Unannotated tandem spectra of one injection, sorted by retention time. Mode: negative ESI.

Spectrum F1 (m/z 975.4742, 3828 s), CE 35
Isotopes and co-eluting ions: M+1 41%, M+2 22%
489.475 16
490.570 20
491.430 4
544.838 3
939.516 100
957.544 4

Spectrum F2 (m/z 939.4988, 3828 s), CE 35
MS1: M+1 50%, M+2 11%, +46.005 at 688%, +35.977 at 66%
403.200 2
425.221 3
455.404 28
456.433 13
465.422 16
466.463 4
483.356 5
505.395 3
523.446 52
524.455 26
551.576 7
552.565 2
569.487 3
595.412 22
596.376 7
613.465 59
614.535 25
631.548 5
632.512 5
633.667 2
731.403 42
732.526 34
749.564 9
750.492 12
775.468 4
776.662 3
793.560 23
794.573 16
877.457 52
878.592 61
895.878 2
896.654 3
921.497 100
922.556 83

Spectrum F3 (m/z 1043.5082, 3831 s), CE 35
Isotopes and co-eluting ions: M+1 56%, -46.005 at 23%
594.417 12
786.639 100
876.353 46
914.451 13
940.638 16
959.977 50
984.425 17
986.280 37
1002.532 7
1008.565 86
1022.070 55
1026.239 90

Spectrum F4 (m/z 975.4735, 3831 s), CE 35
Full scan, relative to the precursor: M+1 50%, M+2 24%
489.652 22
490.440 19
491.750 5
503.310 8
605.753 3
697.691 3
707.543 4
828.754 6
829.528 7
887.723 4
939.589 100
957.227 7

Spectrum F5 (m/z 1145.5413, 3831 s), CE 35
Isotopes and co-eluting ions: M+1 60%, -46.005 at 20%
503.382 15
848.679 77
923.292 8
965.615 16
1040.615 66
1071.364 43
1102.062 100
1108.691 52
1109.563 74
1115.817 43
1117.410 7
1125.928 17

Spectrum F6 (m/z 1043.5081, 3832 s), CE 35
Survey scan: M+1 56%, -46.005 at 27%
711.756 67
837.558 75
910.159 16
939.713 40
958.569 44
999.594 62
1024.717 100
1025.781 39

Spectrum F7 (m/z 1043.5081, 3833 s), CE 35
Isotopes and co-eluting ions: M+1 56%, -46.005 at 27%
746.485 85
862.979 45
882.459 100

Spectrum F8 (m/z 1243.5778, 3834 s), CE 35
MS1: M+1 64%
473.540 5
587.410 5
719.486 7
731.526 5
749.399 10
791.420 5
809.581 11
827.582 7
833.477 4
845.490 6
851.427 14
863.491 17
869.463 4
871.529 12
881.506 7
889.560 5
907.401 11
923.405 26
925.473 5
949.312 14
959.565 8
965.419 5
967.477 100
977.553 14
995.545 37
1009.399 52
1013.502 48
1031.591 15
1037.488 10
1051.396 9
1055.408 29
1073.614 8
1093.585 40
1141.504 4
1183.446 16
1201.463 74

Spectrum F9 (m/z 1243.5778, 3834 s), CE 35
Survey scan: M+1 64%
605.345 6
719.447 11
809.340 9
827.620 6
851.461 16
863.422 20
864.471 10
871.607 17
872.627 7
907.460 15
923.366 28
924.482 11
949.058 11
950.045 12
965.365 6
967.410 100
968.473 46
977.560 12
995.464 35
996.562 17
1009.373 44
1010.395 25
1013.503 37
1014.456 16
1031.387 10
1032.532 5
1037.453 10
1051.263 7
1055.413 24
1056.562 11
1073.350 7
1093.429 46
1094.558 13
1183.639 6
1201.505 71
1202.600 33

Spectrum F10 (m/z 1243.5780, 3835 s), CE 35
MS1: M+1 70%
587.494 3
719.320 9
749.538 4
763.509 7
809.522 8
827.513 5
833.449 4
845.464 4
851.593 6
863.495 15
871.664 32
881.497 5
889.530 5
895.574 3
905.417 6
907.427 16
923.489 33
925.611 10
931.626 3
949.349 14
959.531 8
965.283 7
967.446 100
977.493 14
995.509 35
1009.333 49
1013.493 48
1031.526 9
1037.404 13
1051.383 8
1055.518 33
1073.406 6
1093.441 43
1159.582 5
1183.626 12
1201.512 62

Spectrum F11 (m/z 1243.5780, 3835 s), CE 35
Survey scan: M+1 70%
809.374 9
851.439 14
852.528 8
863.407 13
871.429 21
872.561 8
881.576 8
907.364 18
908.465 8
923.485 33
924.515 18
949.257 13
959.519 12
965.393 11
967.475 100
968.442 54
977.434 14
978.538 8
995.588 38
996.645 17
1009.345 63
1010.391 23
1013.503 44
1014.605 19
1031.564 15
1032.538 8
1037.446 12
1051.377 10
1055.513 34
1056.592 10
1073.481 8
1093.451 40
1094.449 16
1183.555 8
1201.605 72
1202.689 38

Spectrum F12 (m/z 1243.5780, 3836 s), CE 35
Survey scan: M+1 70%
852.537 8
864.516 16
871.835 9
872.618 17
890.375 7
908.452 11
924.476 31
925.637 12
950.294 15
960.549 12
966.694 9
967.623 32
968.495 100
969.577 28
978.621 15
995.477 10
996.509 34
997.632 13
1009.370 14
1010.372 39
1011.447 16
1013.502 13
1014.528 33
1015.624 12
1032.661 10
1038.461 10
1052.598 9
1056.503 30
1057.532 10
1093.662 11
1094.468 46
1095.498 8
1184.594 15
1201.720 13
1202.533 70
1203.591 25

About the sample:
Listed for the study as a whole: food metagenome, blank sample
Acquired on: LTQ-FT (Thermo Fisher Scientific)
This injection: organism: food metagenome; food: Tofu
Data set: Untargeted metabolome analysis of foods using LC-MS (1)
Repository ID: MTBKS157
